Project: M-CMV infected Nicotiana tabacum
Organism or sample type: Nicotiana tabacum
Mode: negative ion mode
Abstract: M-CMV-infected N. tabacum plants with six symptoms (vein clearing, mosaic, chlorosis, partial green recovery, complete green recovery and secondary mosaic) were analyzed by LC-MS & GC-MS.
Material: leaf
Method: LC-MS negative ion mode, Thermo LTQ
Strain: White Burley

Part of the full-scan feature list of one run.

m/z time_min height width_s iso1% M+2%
809.6 5.62 1.4e3 4 - -
850.8 5.62 1.4e3 8 - -
788.5 5.62 1.3e3 3 - -
737.6 5.63 2.7e3 6 - -
835.8 5.63 4.8e3 9 - -
457.6 5.63 3.2e3 2 - -
793.8 5.63 2.8e3 8 - -
681.8 5.63 2.0e3 5 - -
869.6 5.63 1.8e3 5 - -
757.4 5.63 1.7e3 2 - -
365.4 5.63 1.7e3 4 - -
911.8 5.63 1.4e3 3 - -
609.8 5.63 1.3e3 4 - -
725.1 5.63 1.3e3 3 - -
376.4 5.63 1.3e3 4 - -
999.4 5.63 1.1e3 3 - -
341.4 5.64 4.7e3 2 - -
303.5 5.64 4.6e3 2 20 -
443.4 5.64 3.8e3 4 - -
553.6 5.64 3.6e3 3 - -
351.3 5.64 2.7e3 3 - -
863.7 5.64 2.4e3 6 - -
691.7 5.64 2.3e3 9 - -
666.6 5.64 2.2e3 4 - -
814.7 5.64 2.2e3 4 - -
90.1 5.64 2.1e3 9 - -
463.6 5.64 1.9e3 7 - -
201.2 5.64 1.6e3 3 - -
390.4 5.64 1.6e3 3 - -
536.5 5.64 1.6e3 4 - -
891.6 5.64 1.5e3 7 - -
607.4 5.64 1.1e3 6 - -
617.6 5.65 5.7e3 3 42 -
263.4 5.65 4.7e3 3 - -
563.6 5.65 3.0e3 3 - -
945.3 5.65 2.9e3 2 - -
150.2 5.65 2.8e3 11 - -
889.4 5.65 2.7e3 6 - -
638.7 5.65 2.7e3 12 - -
699.8 5.65 2.5e3 5 - -
810.8 5.65 2.4e3 3 - -
94.0 5.65 2.2e3 4 - -
966.8 5.65 2.0e3 2 - -
132.1 5.65 1.8e3 4 - -
326.4 5.65 1.6e3 12 - -
809.0 5.65 1.5e3 4 - -
997.8 5.65 1.2e3 4 - -
453.6 5.65 1.1e3 3 - -
765.7 5.66 5.8e3 6 58 -
861.5 5.66 5.7e3 7 - -
511.5 5.66 4.7e3 3 - -
829.5 5.66 4.3e3 4 - -
409.1 5.66 4.2e3 6 - -
327.4 5.66 3.9e3 6 - -
963.4 5.66 3.2e3 7 - -
688.7 5.66 2.9e3 4 - -
619.7 5.66 2.3e3 4 - -
162.1 5.66 2.2e3 12 - -
859.4 5.66 1.9e3 3 - -
261.3 5.66 1.1e3 5 - -
540.7 5.66 1.0e3 4 - -
381.2 5.66 5.5e3 4 - -
856.5 5.66 4.6e3 5 - -
816.7 5.66 4.6e3 7 71 -
855.3 5.66 3.4e3 6 - -
739.6 5.66 2.9e3 3 - -
116.1 5.66 2.5e3 3 - -
139.1 5.66 1.7e3 2 - -
539.5 5.66 1.6e3 3 - -
771.1 5.66 1.5e3 6 - -
291.4 5.67 4.3e3 2 - -
921.5 5.67 3.5e3 4 - -
307.4 5.67 3.4e3 3 - -
211.2 5.67 2.2e3 10 - -
989.7 5.67 2.0e3 7 - -
656.5 5.67 1.6e3 6 - -
692.6 5.67 1.2e3 3 - -
965.7 5.68 2.8e3 13 - -
979.5 5.68 2.6e3 7 - -
971.8 5.68 2.3e3 4 79 -
689.7 5.68 1.4e3 3 - -
736.7 5.68 9.2e2 4 - -
928.0 5.69 3.2e3 3 - -
421.1 5.69 2.5e3 6 - -
981.8 5.69 1.9e3 2 - -
107.8 5.69 1.1e3 3 - -
206.2 5.69 8.2e2 4 - -
580.5 5.69 5.1e3 2 - -
816.0 5.69 4.6e3 4 - -
977.1 5.69 3.0e3 4 - -
239.2 5.69 2.3e3 5 - -
160.4 5.69 1.9e3 3 - -
663.9 5.69 1.6e3 3 - -
507.3 5.70 5.1e3 6 - -
739.9 5.70 4.7e3 4 - -
943.6 5.70 4.1e3 18 55 -
977.8 5.70 3.7e3 4 - -
796.1 5.70 2.8e3 3 - -
391.6 5.70 2.4e3 4 - -
818.8 5.70 2.2e3 6 - -
